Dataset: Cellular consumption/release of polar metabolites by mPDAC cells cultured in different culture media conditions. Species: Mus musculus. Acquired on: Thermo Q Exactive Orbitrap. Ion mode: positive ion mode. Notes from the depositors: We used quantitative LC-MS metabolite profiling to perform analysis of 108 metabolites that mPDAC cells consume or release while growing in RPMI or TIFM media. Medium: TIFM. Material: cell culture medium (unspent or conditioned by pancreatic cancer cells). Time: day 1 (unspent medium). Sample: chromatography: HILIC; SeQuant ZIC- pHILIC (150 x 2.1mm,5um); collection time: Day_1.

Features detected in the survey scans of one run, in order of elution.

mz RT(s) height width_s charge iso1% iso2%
132.066 328 4.5e5 16 - - -
118.065 328 4.2e5 17 - - -
257.150 328 2.4e5 74 - - -
137.083 328 1.9e5 17 - - -
172.076 328 1.3e5 16 - - -
247.141 328 1.0e5 16 - - -
155.107 328 1.0e5 31 - - -
383.219 328 9.9e4 31 - - -
158.082 328 9.8e4 35 - - -
213.095 328 9.3e4 27 - - -
148.076 328 8.4e4 16 - - -
104.062 328 7.6e4 17 - - -
250.891 328 7.5e4 18 - - -
452.395 328 7.0e4 20 - - -
121.078 328 7.0e4 11 - - -
79.054 328 6.8e4 17 - - -
216.144 328 6.7e4 11 - - -
341.014 328 5.8e4 7 - - -
340.990 328 5.4e4 12 - - -
312.402 328 5.3e4 7 - - -
104.427 328 5.3e4 10 - - -
115.982 328 4.7e4 7 - - -
329.143 328 4.7e4 14 - - -
74.242 328 4.5e4 14 - - -
80.151 328 4.4e4 6 - - -
103.054 329 3.4e5 5 - - -
174.113 329 2.0e5 14 - - -
371.033 329 1.5e5 12 - - -
826.718 329 1.1e5 17 - - -
212.106 329 1.1e5 14 - - -
204.107 329 9.7e4 13 - - -
188.129 329 9.7e4 11 - - -
188.440 329 9.5e4 7 - - -
449.011 329 7.6e4 14 - - -
332.171 329 6.9e4 11 - - -
384.580 329 6.8e4 8 - - -
311.315 329 6.8e4 13 - - -
156.103 329 5.5e4 13 - - -
109.809 329 5.4e4 16 - - -
339.346 330 5.4e5 146 1 19 -
237.137 330 2.1e5 17 - - -
168.139 330 2.0e5 47 - - -
244.064 330 1.6e5 17 - - -
336.327 330 1.5e5 130 - - -
77.039 330 1.5e5 7 - - -
245.078 330 1.4e5 13 - - -
454.121 330 1.3e5 14 - - -
504.426 330 1.1e5 13 - - -
172.097 330 1.0e5 53 - - -
142.135 330 9.5e4 19 - - -
822.687 330 9.3e4 10 - - -
553.798 330 8.9e4 5 - - -
161.108 330 7.2e4 12 - - -
174.076 330 6.9e4 22 - - -
199.108 330 6.2e4 19 - - -
179.951 330 4.7e4 12 - - -
230.140 332 1.8e5 25 - - -
195.089 332 1.3e5 16 - - -
212.085 332 1.3e5 10 - - -
120.076 332 1.3e5 13 - - -
168.069 332 1.1e5 16 - - -
208.139 332 7.9e4 19 - - -
181.140 332 7.9e4 12 - - -
478.148 332 7.6e4 10 - - -
419.317 332 6.9e4 31 - - -
238.200 332 6.6e4 10 - - -
405.201 332 6.4e4 23 - - -
222.113 332 5.2e4 16 - - -
275.105 332 5.1e4 16 - - -
268.105 332 5.1e4 14 - - -
125.091 332 5.0e4 14 - - -
165.076 333 4.0e5 19 - - -
302.148 333 8.9e4 28 - - -
276.145 333 7.1e4 18 - - -
122.088 333 6.8e4 14 - - -
163.108 333 6.4e4 18 - - -
326.197 333 6.3e4 14 - - -
350.328 333 6.3e4 10 - - -
289.042 334 2.5e5 19 - - -
186.088 334 1.7e5 38 - - -
166.104 334 1.4e5 13 - - -
173.117 334 1.0e5 18 - - -
225.124 334 9.0e4 14 - - -
309.135 334 8.3e4 12 - - -
157.170 334 8.2e4 22 - - -
142.087 334 7.8e4 31 - - -
359.146 334 7.0e4 6 - - -
263.136 334 6.9e4 12 - - -
344.229 334 6.9e4 12 - - -
304.301 334 5.5e4 16 - - -
278.249 334 5.2e4 7 - - -
311.024 334 4.7e4 10 - - -
334.311 334 4.7e4 11 - - -
310.311 335 1.9e5 39 - - -
166.117 335 1.2e5 22 - - -
166.054 335 8.1e4 6 - - -
173.129 335 5.5e4 13 - - -
172.111 335 5.2e4 8 - - -
145.118 336 2.2e5 17 - - -
192.144 336 1.3e5 16 - - -
